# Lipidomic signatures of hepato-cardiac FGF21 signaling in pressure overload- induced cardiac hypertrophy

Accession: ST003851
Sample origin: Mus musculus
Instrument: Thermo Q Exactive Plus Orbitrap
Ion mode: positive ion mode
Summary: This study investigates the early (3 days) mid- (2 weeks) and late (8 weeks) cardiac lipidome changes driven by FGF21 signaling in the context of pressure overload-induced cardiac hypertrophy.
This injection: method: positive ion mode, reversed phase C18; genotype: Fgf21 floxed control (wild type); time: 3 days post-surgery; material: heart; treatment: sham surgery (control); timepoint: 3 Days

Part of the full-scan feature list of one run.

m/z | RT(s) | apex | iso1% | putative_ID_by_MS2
225.2088 | 31 | 4.1e6 | - |
211.1934 | 31 | 2.8e6 | - |
239.2246 | 31 | 2.2e6 | - |
485.3576 | 32 | 1.7e7 | - |
243.1824 | 32 | 1.7e7 | 29 |
384.7712 | 32 | 9.7e6 | 47 |
221.1695 | 32 | 7.8e6 | - |
362.7581 | 32 | 6.1e6 | - |
441.3316 | 32 | 5.1e6 | 26 |
316.2110 | 34 | 2.6e7 | - |
204.1703 | 34 | 1.9e7 | - | C9H22N3O2+
229.1542 | 34 | 1.4e7 | - |
162.1122 | 34 | 6.4e6 | - | C7H16NO3+
160.1329 | 34 | 5.2e6 | - | C8H18NO2+
272.1849 | 34 | 4.5e6 | - | C14H26NO4+
239.1484 | 34 | 3.3e6 | - |
195.1224 | 34 | 2.7e6 | - |
344.2270 | 34 | 2.6e6 | - |
504.3471 | 34 | 2.4e6 | - |
388.2531 | 34 | 2.1e6 | - |
283.1744 | 34 | 2.0e6 | - |
182.1901 | 36 | 2.4e7 | - | C12H24N+
300.1991 | 36 | 3.1e6 | - |
251.1847 | 36 | 2.9e6 | - |
467.3472 | 36 | 2.2e6 | - | C26H47N2O5+
170.0659 | 38 | 1.2e7 | 7 |
151.0351 | 38 | 9.5e6 | 6 |
229.2017 | 38 | 2.2e6 | 14 | C11H25N4O+
583.3772 | 40 | 5.6e6 | 69 |
344.2062 | 40 | 3.5e6 | - |
316.2477 | 40 | 2.5e6 | - |
368.2787 | 44 | 4.9e6 | - | CAR 14:2, C21H37NO4 [M+H]+
432.2500 | 46 | 1.7e7 | - |
344.2788 | 46 | 4.1e6 | - |
346.3096 | 46 | 3.4e6 | 25 |
304.2993 | 50 | 1.5e7 | 23 | C21H38N+
370.2947 | 50 | 7.7e6 | 24 | CAR 14:1, C21H39NO4 [M+H]+
567.3642 | 50 | 3.3e6 | - |
396.3104 | 52 | 8.3e6 | 25 | CAR 16:2, C23H41NO4 [M+H]+
568.3394 | 56 | 7.0e7 | - | LPC 22:6, C30H50NO7P [M+H]+
526.2918 | 58 | 1.9e7 | 29 | LPE 22:6, C27H44NO7P [M+H]+
544.3389 | 58 | 1.8e7 | 29 | LPC 20:4, C28H50NO7P [M+H]+
372.3100 | 58 | 1.1e7 | 22 |
279.1584 | 58 | 2.4e6 | - |
398.3257 | 60 | 8.3e6 | 24 | CAR 16:1, C23H43NO4 [M+H]+
472.3414 | 60 | 5.1e6 | - | C29H46NO4+
416.3363 | 60 | 3.0e6 | - | CAR 16:0;O, C23H45NO5 [M+H]+
520.3390 | 63 | 4.1e7 | 28 | LPC 18:2, C26H50NO7P [M+H]+
448.3412 | 63 | 1.0e7 | 29 | CAR 20:4, C27H45NO4 [M+H]+
678.4779 | 63 | 2.0e6 | 40 |
332.3305 | 65 | 8.4e7 | 25 | C23H42N [M]+
634.4518 | 65 | 2.9e6 | 34 | Nonoxynol-9, C33H60O10 [M+NH4]+
442.3518 | 65 | 2.7e6 | 27 | CAR 18:1;O, C25H47NO5 [M+H]+
424.3412 | 65 | 2.1e7 | 27 | C25H46NO4+
590.4257 | 65 | 4.1e6 | 33 | C31H60NO9+
546.3993 | 67 | 4.1e6 | 33 |
502.3732 | 69 | 3.8e6 | 30 |
458.3472 | 69 | 3.2e6 | 27 | C25H48NO6+
300.2892 | 70 | 2.1e6 | - |
466.2924 | 72 | 4.0e6 | 24 | LPE 17:1, C22H44NO7P [M+H]+
484.3785 | 72 | 2.1e6 | - |
604.4054 | 73 | 2.1e6 | 31 | C31H58NO10+
496.3389 | 75 | 2.6e8 | 26 |
530.3460 | 75 | 1.5e7 | 34 | C31H48NO6+
502.3135 | 75 | 7.9e6 | 32 | C29H44NO6+
518.3205 | 75 | 6.8e6 | 25 |
485.2899 | 75 | 6.3e6 | 28 | C29H41O6+
544.3617 | 75 | 4.7e6 | 32 |
586.4089 | 75 | 3.1e6 | 39 |
572.3932 | 75 | 2.2e6 | 33 |
360.3614 | 77 | 2.7e7 | 27 |
400.3411 | 77 | 2.3e7 | 26 |
543.3416 | 77 | 2.9e6 | 30 |
522.3543 | 80 | 1.7e7 | 28 |
454.2920 | 80 | 4.2e6 | 21 | LPE 16:0, C21H44NO7P [M+H]+
372.3465 | 80 | 3.5e6 | 23 |
426.3570 | 81 | 1.9e7 | 28 |
342.3360 | 82 | 2.9e6 | 23 |
368.3512 | 85 | 4.4e6 | 24 |
360.3620 | 87 | 4.1e7 | 27 | C25H46N [M]+
682.3632 | 87 | 3.3e6 | 37 |
654.3319 | 87 | 2.5e6 | 37 |
724.4100 | 87 | 2.1e6 | 40 |
510.3553 | 90 | 3.5e6 | 28 |
438.2978 | 91 | 2.3e6 | 22 | C21H45NO6P+
524.3703 | 106 | 3.0e8 | 29 |
546.3513 | 106 | 8.8e6 | 27 |
1047.7328 | 106 | 5.3e6 | 58 |
582.4227 | 106 | 2.5e6 | 31 |
428.3725 | 109 | 1.3e7 | 26 |
482.3237 | 113 | 1.0e7 | 25 |
400.3781 | 114 | 4.4e6 | 25 | C24H50NO3+
422.3992 | 118 | 2.2e6 | 29 |
388.3935 | 124 | 5.6e6 | 29 | N-Benzyldimethylstearyl ammonium, C27H50N [M]+
440.4093 | 130 | 6.7e7 | 29 |
466.3286 | 131 | 2.9e6 | 23 |
381.2973 | 177 | 4.8e6 | 24 |
747.5930 | 177 | 4.3e6 | 42 |
391.2840 | 183 | 3.4e6 | 27 |
436.3420 | 183 | 2.2e6 | 27 |
468.4406 | 190 | 4.0e7 | 31 |
708.4158 | 194 | 3.1e6 | 42 |
722.4312 | 194 | 2.0e6 | 44 |
679.5623 | 200 | 4.9e6 | 45 |
340.2840 | 200 | 4.7e6 | 44 |
723.5883 | 202 | 1.3e7 | 47 |
362.2970 | 202 | 7.4e6 | 46 |
385.2732 | 211 | 3.9e6 | 28 | C25H37O3+
884.5433 | 211 | 2.8e6 | 57 |
723.5883 | 214 | 9.3e6 | 44 |
362.2969 | 214 | 2.9e6 | 53 |
540.4257 | 217 | 1.4e7 | 33 | C31H58NO6+
481.8741 | 242 | 3.6e6 | 61 |
503.8871 | 247 | 6.9e6 | 64 |
1006.7669 | 247 | 2.5e6 | 65 |
852.5538 | 256 | 3.0e6 | 54 | PC 42:11, C50H78NO8P [M+H]+
503.8866 | 261 | 3.1e6 | 64 |
422.3987 | 264 | 2.4e7 | 29 |
554.4411 | 265 | 8.0e6 | 34 | C32H60NO6+
751.6195 | 266 | 5.1e6 | 46 |
376.3127 | 266 | 3.1e6 | 51 |
828.5516 | 268 | 1.7e7 | 51 | PC 40:9, C48H78NO8P [M+H]+
878.5641 | 283 | 2.5e7 | 47 |
786.5065 | 283 | 8.6e6 | 49 |
751.6195 | 285 | 3.0e6 | 48 |
804.5529 | 286 | 8.5e6 | 49 | PC 38:7, C46H78NO8P [M+H]+
568.4570 | 290 | 5.2e6 | 36 | C33H62NO6+
778.5370 | 292 | 2.3e7 | 49 |
645.4764 | 297 | 3.1e6 | 81 |
780.5521 | 298 | 9.7e6 | 45 | PC 36:5, C44H78NO8P [M+H]+
836.5221 | 299 | 2.7e6 | 53 |
701.5597 | 300 | 7.6e6 | 41 | SM 34:2;O2, C39H77N2O6P [M+H]+
854.5668 | 303 | 1.6e7 | 55 | PC 42:10, C50H80NO8P [M+H]+
816.5523 | 306 | 2.1e6 | 53 | C47H79NO8P+
804.5481 | 307 | 5.0e7 | 44 | PC 38:7, C46H78NO8P [M+H]+
826.5346 | 307 | 2.4e6 | 48 |
880.5838 | 309 | 8.8e6 | 57 | PC 44:11, C52H82NO8P [M+H]+
754.5379 | 313 | 3.0e6 | 45 |
770.5123 | 317 | 2.5e6 | 38 |
625.5181 | 317 | 2.3e6 | 48 |
833.5572 | 317 | 2.2e6 | - |
830.5632 | 318 | 1.7e9 | 50 |
184.0729 | 318 | 4.9e6 | 8 | C5H15NO4P+
762.5063 | 320 | 1.8e7 | 46 | PE 38:7, C43H72NO8P [M+H]+
812.5227 | 321 | 5.8e6 | 51 |
852.5474 | 323 | 6.2e6 | 49 |
730.5379 | 324 | 6.8e6 | 44 | PC 32:2, C40H76NO8P [M+H]+
888.6211 | 326 | 2.2e6 | 57 |
517.9017 | 328 | 2.3e6 | 71 |
689.5595 | 329 | 7.9e6 | 40 |
792.5492 | 334 | 5.1e7 | 39 | C45H79NO8P+
793.5393 | 337 | 3.2e6 | - |
880.5836 | 337 | 2.1e6 | 52 |
788.5206 | 339 | 2.9e8 | 46 |
764.5589 | 339 | 3.3e6 | 47 |
806.5655 | 341 | 2.3e8 | 52 | PC 38:6, C46H80NO8P [M+H]+
856.5833 | 341 | 2.0e7 | 53 | PC 42:9, C50H82NO8P [M+H]+
856.5654 | 341 | 3.1e6 | 59 |
780.5537 | 342 | 6.1e7 | 48 |
756.5541 | 342 | 2.0e7 | 45 | PC 34:3, C42H78NO8P [M+H]+
790.5737 | 342 | 2.1e6 | 50 |
832.5817 | 347 | 3.9e7 | 48 |
719.5697 | 347 | 3.5e6 | 44 |
575.5029 | 348 | 5.1e6 | 39 |
764.5435 | 348 | 3.1e6 | 40 | C40H79NO10P+
818.5674 | 349 | 1.9e7 | 50 | C47H81NO8P+
750.5071 | 356 | 2.2e6 | 46 |
782.5635 | 357 | 1.2e8 | 43 |
814.5732 | 357 | 1.3e7 | 50 |
768.5546 | 357 | 6.3e6 | 46 |
804.5507 | 357 | 4.4e6 | 44 |
582.4723 | 360 | 2.6e6 | 37 | C34H64NO6+
814.5391 | 364 | 5.0e6 | 52 |
764.5234 | 365 | 9.5e6 | 48 |
790.5378 | 371 | 2.1e7 | 47 |
756.5539 | 371 | 1.8e7 | 43 |
816.5875 | 371 | 1.2e7 | 51 | PC O-40:8, C48H82NO7P [M+H]+
776.5230 | 371 | 1.1e7 | 47 |
369.3506 | 371 | 4.4e6 | 28 | C27H45+
882.5993 | 371 | 3.8e6 | 51 | PC 44:10, C52H84NO8P [M+H]+
744.5536 | 373 | 1.7e7 | 44 |
794.5694 | 373 | 1.2e7 | 47 |
776.5583 | 373 | 7.3e6 | 49 |
822.5968 | 373 | 5.2e6 | 56 |
858.5995 | 373 | 3.5e6 | 53 | PC 42:8, C50H84NO8P [M+H]+
828.5470 | 375 | 7.0e6 | 46 |
864.6210 | 376 | 3.2e6 | 57 |
703.5749 | 377 | 1.2e8 | 41 |
201.7654 | 379 | 5.5e6 | - |
651.5338 | 379 | 3.3e6 | 52 |
928.5907 | 379 | 2.9e6 | 42 | PI 40:6, C49H83O13P [M+NH4]+
450.4290 | 379 | 2.1e6 | 28 | C29H56NO2+
806.5643 | 381 | 4.4e9 | 48 | C46H81NO8P+
184.0727 | 381 | 1.5e7 | 6 | C5H15NO4P+
740.5219 | 383 | 5.0e6 | 48 | C41H75NO8P+
790.5754 | 383 | 2.3e6 | 55 | PC O-38:7, C46H80NO7P [M+H]+
772.5273 | 384 | 6.4e7 | 48 | C45H75NO7P+
706.5379 | 387 | 2.5e7 | 36 | PC 30:0, C38H76NO8P [M+H]+
778.5739 | 387 | 2.6e6 | 54 |
832.5801 | 392 | 5.3e8 | 51 | PC 40:7, C48H82NO8P [M+H]+
770.5689 | 393 | 3.1e6 | 48 | C43H81NO8P+
836.5410 | 396 | 7.3e7 | 49 | PS 40:6, C46H78NO10P [M+H]+
729.5910 | 396 | 3.2e7 | 44 | SM 36:2;O2, C41H81N2O6P [M+H]+
167.1539 | 401 | 2.0e6 | - | C10H19N2+
792.5540 | 401 | 5.6e6 | 47 |
734.5124 | 401 | 3.0e6 | 43 |
732.5542 | 404 | 5.0e7 | 41 |
766.5742 | 404 | 8.4e6 | 48 |
904.5678 | 404 | 5.4e6 | 63 |
627.5348 | 406 | 6.7e7 | 44 |
904.5896 | 406 | 3.6e7 | 52 |
887.5631 | 406 | 1.5e7 | 51 |
887.5417 | 406 | 2.3e6 | 56 |
858.5991 | 408 | 1.5e7 | 52 | PC 42:8, C50H84NO8P [M+H]+
858.5798 | 408 | 2.5e6 | 37 |
782.5654 | 410 | 1.9e9 | 48 |
764.5223 | 410 | 1.1e9 | 47 | PE 38:6, C43H74NO8P [M+H]+
623.5028 | 410 | 7.2e6 | 48 |
653.5501 | 410 | 2.2e6 | 30 |
184.0729 | 412 | 9.6e6 | 5 | C5H15NO4P+
790.5707 | 412 | 2.6e6 | - |
748.5278 | 414 | 5.1e6 | - | C43H75NO7P+
722.5113 | 415 | 6.3e6 | 44 | C41H73NO7P+
808.5818 | 418 | 7.6e8 | 50 |
603.5339 | 418 | 9.8e6 | 42 | C39H71O4+
880.5896 | 418 | 3.5e6 | 52 | C45H83O13P [M+NH4]+
742.5743 | 418 | 3.4e6 | 41 | PC O-34:3, C42H80NO7P [M+H]+
790.5370 | 420 | 6.8e8 | 46 |
705.5907 | 420 | 4.5e7 | 39 |
820.5812 | 420 | 2.4e7 | 50 | C47H83NO8P+
649.5184 | 420 | 4.2e6 | 44 |
774.5430 | 420 | 2.8e6 | 41 | C45H77NO7P+
577.5184 | 422 | 3.2e7 | 40 | C37H69O4+
766.5589 | 422 | 1.6e7 | 46 |
749.5329 | 422 | 5.9e6 | 41 | C40H77O10P [M+H]+
184.0730 | 425 | 8.3e6 | - | C5H15NO4P+
758.5675 | 427 | 9.6e8 | 40 | PC 34:2, C42H80NO8P [M+H]+
790.5676 | 427 | 6.9e8 | 47 |
812.5401 | 427 | 4.5e6 | 48 | C44H79NO10P+
834.5994 | 429 | 2.1e7 | 50 | PC 40:6, C48H84NO8P [M+H]+
780.5519 | 432 | 2.4e6 | 38 | C42H80NNaO8P+
429.3719 | 434 | 2.3e6 | - | C29H49O2+
430.3803 | 434 | 2.3e6 | 33 |
724.5275 | 435 | 2.4e6 | 43 | C41H75NO7P+
816.5534 | 436 | 3.1e6 | 50 |
651.5343 | 436 | 2.5e6 | 44 |
867.5845 | 436 | 2.9e6 | 50 |
717.5908 | 438 | 1.3e7 | 42 | SM 35:1;O2, C40H81N2O6P [M+H]+
820.5831 | 439 | 1.5e8 | 53 | C47H83NO8P+
740.5231 | 439 | 5.2e7 | 45 |
817.5930 | 439 | 2.7e7 | 31 |
784.5824 | 441 | 2.3e8 | 37 |
816.5888 | 443 | 4.8e7 | - |
790.5579 | 446 | 8.1e6 | 39 |
720.5544 | 448 | 1.7e7 | 39 | PC 31:0, C39H78NO8P [M+H]+
846.5990 | 448 | 4.3e6 | 54 |
184.0730 | 449 | 2.2e6 | - | C5H15NO4P+
167.1540 | 449 | 2.1e6 | - | C10H19N2+
792.5840 | 451 | 2.7e8 | 47 | C46H83NO7P+
730.5409 | 451 | 8.1e6 | 46 | PC 32:2, C40H76NO8P [M+H]+
766.5384 | 452 | 6.5e7 | 47 |
629.5501 | 452 | 3.2e6 | 44 |
778.5389 | 452 | 3.1e6 | 48 |
603.5343 | 458 | 4.2e6 | 41 | C39H72O5 [M+H-H2O]+
184.0730 | 458 | 2.5e6 | - |
808.5831 | 460 | 1.4e8 | 50 |
818.6040 | 460 | 5.3e7 | 52 | PC O-40:7, C48H84NO7P [M+H]+
716.5234 | 460 | 2.7e7 | 40 |
743.6079 | 460 | 4.7e6 | 43 |
790.5393 | 460 | 3.1e6 | 51 | C45H77NO8P+
1464.0403 | 462 | 3.0e6 | 88 |
793.5569 | 462 | 2.6e6 | 28 |
692.5587 | 462 | 2.2e6 | 46 | PC O-30:0, C38H78NO7P [M+H]+
748.5233 | 463 | 6.9e8 | 41 |
766.5731 | 463 | 1.2e8 | 48 | C44H81NO7P+
835.6306 | 463 | 2.4e6 | - |
1496.0455 | 464 | 2.1e7 | 86 |
607.5081 | 464 | 2.7e6 | 42 |
778.5379 | 471 | 4.0e7 | 45 | PE 39:6, C44H76NO8P [M+H]+
742.5391 | 474 | 1.9e7 | 42 | C41H77NO8P+
746.5714 | 474 | 9.0e6 | 41 |
804.5883 | 474 | 6.4e6 | 54 |
796.5833 | 475 | 4.8e7 | 49 | C45H83NO8P+
774.5412 | 477 | 2.7e8 | 44 | C45H77NO7P+
811.6026 | 477 | 7.9e6 | 27 |
804.5533 | 478 | 2.0e6 | 49 |
822.5998 | 480 | 8.7e6 | 51 | C47H85NO8P+
750.5437 | 487 | 1.7e7 | 46 |
706.5410 | 487 | 2.1e6 | 49 | PC 30:0, C38H76NO8P [M+H]+
742.5755 | 490 | 2.6e7 | 45 | PC O-34:3, C42H80NO7P [M+H]+
768.5901 | 490 | 2.2e7 | 47 | PC O-36:4, C44H82NO7P [M+H]+
804.5901 | 495 | 1.2e7 | 49 | C47H83NO7P+
766.5392 | 495 | 1.1e7 | 44 | C43H77NO8P+
794.6046 | 496 | 4.1e7 | 47 | PC O-38:5, C46H84NO7P [M+H]+
772.5853 | 496 | 1.9e7 | 46 | C43H83NO8P+
776.5595 | 497 | 6.2e6 | 48 |
856.5785 | 497 | 3.3e6 | 54 | C48H84NO8P [M+Na]+
732.5565 | 498 | 3.6e6 | 45 | PC 32:1, C40H78NO8P [M+H]+
800.5588 | 498 | 2.2e6 | 50 |
798.6008 | 498 | 2.1e6 | 60 | C45H85NO8P+
724.5276 | 500 | 3.8e7 | 42 | C41H75NO7P+
810.6010 | 500 | 2.7e7 | 47 |
820.6218 | 500 | 2.5e6 | 66 | PC O-40:6, C48H86NO7P [M+H]+
834.5957 | 503 | 4.2e9 | 50 |
184.0726 | 503 | 1.3e7 | - | C5H15NO4P+
208.7735 | 503 | 5.9e6 | - |
731.6066 | 504 | 1.0e8 | 42 | SM 36:1;O2, C41H83N2O6P [M+H]+
744.5893 | 508 | 1.6e7 | 48 |
792.5537 | 509 | 1.1e7 | 51 |
754.5370 | 509 | 5.1e6 | 41 | PE 37:4, C42H76NO8P [M+H]+
750.5423 | 511 | 6.2e7 | 49 |
860.6127 | 511 | 2.3e7 | 54 |
734.5657 | 514 | 6.1e8 | 40 |
792.5900 | 514 | 5.3e6 | 46 |
762.5423 | 514 | 4.2e6 | 56 |
1484.1024 | 514 | 2.1e6 | 96 |
1468.1286 | 515 | 1.2e7 | 90 |
806.6059 | 517 | 2.0e6 | 57 | C47H84NO7P [M+H]+
770.6042 | 519 | 4.1e6 | 47 |
682.5409 | 520 | 1.6e7 | 48 |
1494.1444 | 522 | 5.1e6 | 78 |
776.5567 | 523 | 9.5e6 | 50 | C45H79NO7P+
610.1839 | 526 | 5.8e6 | 48 |
700.5281 | 528 | 1.8e7 | 38 |
758.6116 | 528 | 2.7e6 | 19 |
757.6246 | 529 | 3.9e7 | 33 | SM 38:2;O2, C43H85N2O6P [M+H]+
1460.1028 | 529 | 2.0e6 | 81 |
760.5814 | 532 | 7.3e8 | 44 | PC 34:1, C42H82NO8P [M+H]+
782.5652 | 532 | 4.2e6 | - | C42H82NNaO8P+
762.5426 | 535 | 1.7e7 | 57 |
752.5603 | 535 | 4.8e6 | 45 |
820.5843 | 537 | 2.1e6 | 55 | C47H83NO8P+
538.5187 | 537 | 2.1e6 | 37 |
783.6359 | 538 | 2.0e6 | 59 | SM 40:3;O2, C45H87N2O6P [M+H]+
726.5430 | 540 | 5.0e6 | 50 | C41H77NO7P+
184.0730 | 541 | 6.9e6 | - | C5H15NO4P+
794.6038 | 541 | 3.5e6 | 48 |
810.5973 | 546 | 1.6e9 | 52 | PC 38:4, C46H84NO8P [M+H]+
184.0730 | 546 | 8.1e6 | - | C5H15NO4P+
792.5529 | 547 | 1.6e9 | 48 | PE 40:6, C45H78NO8P [M+H]+
879.6572 | 547 | 2.8e6 | 53 |
651.5344 | 550 | 1.0e7 | 48 |
836.6122 | 553 | 4.4e8 | 55 |
818.5670 | 553 | 2.2e7 | 53 |
750.5435 | 557 | 9.5e6 | 50 |
848.6134 | 557 | 9.4e6 | 50 | C49H87NO8P+
834.5813 | 557 | 8.1e6 | 37 |
692.5222 | 557 | 2.2e6 | 38 | PE 32:0, C37H74NO8P [M+H]+
605.5498 | 557 | 2.2e6 | 48 | C39H74O5 [M+H-H2O]+
658.5404 | 561 | 2.2e6 | 41 | DG 38:6, C41H68O5 [M+NH4]+
733.6222 | 565 | 3.5e6 | 44 | SM 36:0;O2, C41H85N2O6P [M+H]+
818.6039 | 570 | 5.8e7 | 52 | PC O-40:7, C48H84NO7P [M+H]+
794.6038 | 570 | 2.9e6 | 51 | C46H85NO7P+
786.5953 | 571 | 5.7e8 | 44 | PC 36:2, C44H84NO8P [M+H]+
184.0730 | 571 | 3.3e6 | 7 | C5H15NO4P+
718.5382 | 572 | 8.3e6 | 44 | C39H77NO8P+
808.5811 | 572 | 4.2e6 | 48 | C44H84NNaO8P+
684.5560 | 573 | 3.9e6 | 46 | DG 40:7, C43H70O5 [M+NH4]+
750.5588 | 575 | 8.3e7 | 50 |
663.4543 | 575 | 5.1e7 | 44 |
764.5744 | 575 | 4.5e7 | 53 |
680.4803 | 575 | 1.3e7 | 47 |
722.5272 | 575 | 1.3e7 | 50 |
813.6188 | 575 | 6.4e6 | 27 |
736.5428 | 575 | 6.3e6 | 48 |
778.5906 | 575 | 3.9e6 | 45 |
708.5120 | 576 | 2.2e7 | 45 |
834.5841 | 586 | 2.0e6 | 56 |
768.5496 | 587 | 5.1e8 | 42 |
848.6147 | 587 | 7.6e7 | 54 | C49H87NO8P+
627.5345 | 587 | 4.4e6 | 49 |
745.6227 | 588 | 5.0e7 | 48 | SM 37:1;O2, C42H85N2O6P [M+H]+
718.5751 | 592 | 1.2e7 | 43 | PC O-32:1, C40H80NO7P [M+H]+
794.5679 | 593 | 4.6e7 | 48 |
634.5411 | 597 | 1.4e7 | 43 |
748.5859 | 599 | 8.5e6 | 44 | PC 33:0, C41H82NO8P [M+H]+
796.6212 | 599 | 2.0e6 | 49 |
820.6199 | 601 | 2.2e7 | 49 | PC O-40:6, C48H86NO7P [M+H]+
774.6030 | 607 | 9.0e6 | 40 |
862.6307 | 609 | 1.2e7 | 53 | PC 42:6, C50H88NO8P [M+H]+
834.5818 | 611 | 3.2e6 | 42 |
744.5897 | 613 | 1.6e7 | 45 |
744.5550 | 614 | 7.1e7 | 46 |
836.6130 | 615 | 1.3e8 | 57 |
771.6398 | 615 | 1.5e7 | 44 | SM 39:2;O2, C44H87N2O6P [M+H]+
776.5536 | 618 | 6.1e8 | 46 |
812.6149 | 618 | 7.2e7 | 49 | PC 38:3, C46H86NO8P [M+H]+
794.6035 | 618 | 1.0e7 | 47 | PC O-38:5, C46H84NO7P [M+H]+
752.5593 | 618 | 5.6e6 | 49 |
863.6620 | 618 | 2.4e6 | 48 |
635.5396 | 618 | 2.0e6 | 50 |
720.5913 | 619 | 3.4e7 | 42 | PC O-32:0, C40H82NO7P [M+H]+
802.5737 | 622 | 1.3e7 | 49 | C47H81NO7P+
782.5673 | 622 | 2.7e6 | 51 |
806.5692 | 627 | 1.5e7 | 48 |
798.5403 | 628 | 2.0e6 | 48 |
746.6067 | 630 | 1.2e7 | 45 |
824.6160 | 631 | 8.0e6 | 50 | C47H87NO8P+
658.5415 | 636 | 8.0e6 | 47 | C41H68O5 [M+NH4]+
686.5723 | 636 | 2.3e6 | 45 |
